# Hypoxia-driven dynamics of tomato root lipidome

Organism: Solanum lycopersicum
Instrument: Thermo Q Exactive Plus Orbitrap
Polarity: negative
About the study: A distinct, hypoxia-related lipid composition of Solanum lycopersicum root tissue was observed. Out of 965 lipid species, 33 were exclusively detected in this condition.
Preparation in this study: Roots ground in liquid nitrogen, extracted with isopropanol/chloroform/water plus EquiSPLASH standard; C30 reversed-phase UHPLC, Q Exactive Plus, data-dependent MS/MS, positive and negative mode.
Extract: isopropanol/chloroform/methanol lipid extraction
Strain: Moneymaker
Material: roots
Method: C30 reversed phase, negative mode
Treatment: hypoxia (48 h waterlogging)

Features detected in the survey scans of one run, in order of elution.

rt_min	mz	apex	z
10.30	744.5268	1.3e5	1
10.30	717.4716	1.1e5	1
10.31	776.5531	1.7e5	1
10.31	248.9601	1.1e5	-
10.32	594.4350	9.7e4	1
10.33	819.5008	6.1e4	1
10.35	526.4474	9.3e4	1
10.37	117.9349	1.9e5	-
10.38	113.0235	1.0e5	-
10.39	146.9223	1.1e5	-
10.39	794.4969	8.7e4	1
10.45	887.5136	3.3e5	1
10.45	112.9445	7.6e4	-
10.46	117.9275	1.5e5	-
10.49	112.9453	7.3e4	-
10.49	841.5128	1.1e5	1
10.51	113.0227	9.5e4	-
10.52	786.5291	5.3e5	1
10.52	121.0281	1.5e5	-
10.57	710.4765	9.6e4	1
10.58	888.5167	1.7e5	-
10.61	933.5036	2.2e5	1
10.61	836.5159	6.6e4	1
10.61	112.9801	6.2e4	-
10.62	117.9349	2.4e5	-
10.63	983.5943	4.6e5	1
10.63	877.2153	1.6e5	1
10.64	112.9801	8.0e4	-
10.67	113.9874	2.9e5	-
10.68	798.5289	1.1e5	1
10.68	113.0237	9.7e4	-
10.69	114.9326	1.4e5	-
10.69	160.9172	7.5e4	-
10.71	133.9222	2.1e5	-
10.71	226.9780	1.7e5	-
10.71	100.9244	1.3e5	-
10.71	739.4560	7.8e4	-
10.71	200.8581	6.0e4	-
10.73	212.9102	4.2e5	-
10.75	808.5133	5.5e5	1
10.77	113.0226	1.2e5	-
10.78	756.4818	1.4e5	1
10.81	113.0232	1.2e5	-
10.83	765.5151	6.5e4	1
10.84	134.8933	2.2e5	-
10.84	740.5260	1.3e5	1
10.84	112.9809	8.2e4	-
10.86	819.5014	1.5e5	1
10.86	112.9801	9.3e4	-
10.89	812.5447	1.4e5	1
10.90	791.5311	1.1e5	1
10.91	113.0227	1.1e5	-
10.91	369.3371	2.1e5	1
10.94	698.4765	3.1e5	1
11.04	156.9799	5.1e5	-
11.04	117.9272	3.8e5	-
11.04	774.5290	2.6e5	-
11.05	113.0227	1.0e5	-
11.05	158.9672	6.5e4	-
11.06	130.9276	1.1e5	-
11.08	769.5023	2.8e5	1
11.08	112.9808	7.4e4	-
11.09	130.9276	9.9e4	-
11.10	843.4120	6.3e4	1
11.11	766.5024	2.0e5	1
11.12	112.9799	1.0e5	-
11.12	158.9677	7.2e4	-
11.13	127.0387	5.9e4	-
11.15	133.9223	3.1e5	-
11.15	838.5603	3.1e5	1
11.15	740.4874	8.7e4	1
11.16	100.9244	1.8e5	-
11.16	487.3791	8.0e4	1
11.17	117.9349	5.2e5	-
11.17	159.0406	6.4e4	-
11.20	149.9357	3.9e5	-
11.20	160.9727	3.7e5	1
11.20	158.9681	9.4e4	-
11.20	158.9680	8.8e4	-
11.20	131.0700	6.3e4	-
11.21	113.9248	3.8e5	-
11.21	858.4674	1.3e5	1
11.21	870.5252	1.2e5	1
11.21	780.5177	9.5e4	1
11.22	113.0235	1.1e5	-
11.23	748.5135	2.2e5	1
11.24	775.5325	5.2e5	1
11.28	133.9223	3.3e5	-
11.29	127.0387	6.2e4	-
11.32	117.9272	5.2e5	1
11.32	686.4764	4.8e5	1
11.32	113.9248	4.5e5	-
11.32	117.9176	2.5e5	-
11.32	101.9322	2.3e5	1
11.32	113.0228	1.8e5	-
11.32	231.9312	1.4e5	-
11.32	731.4866	1.3e5	-
11.32	134.9205	8.9e4	-
11.32	159.0385	7.1e4	-
11.32	190.9202	6.3e4	1
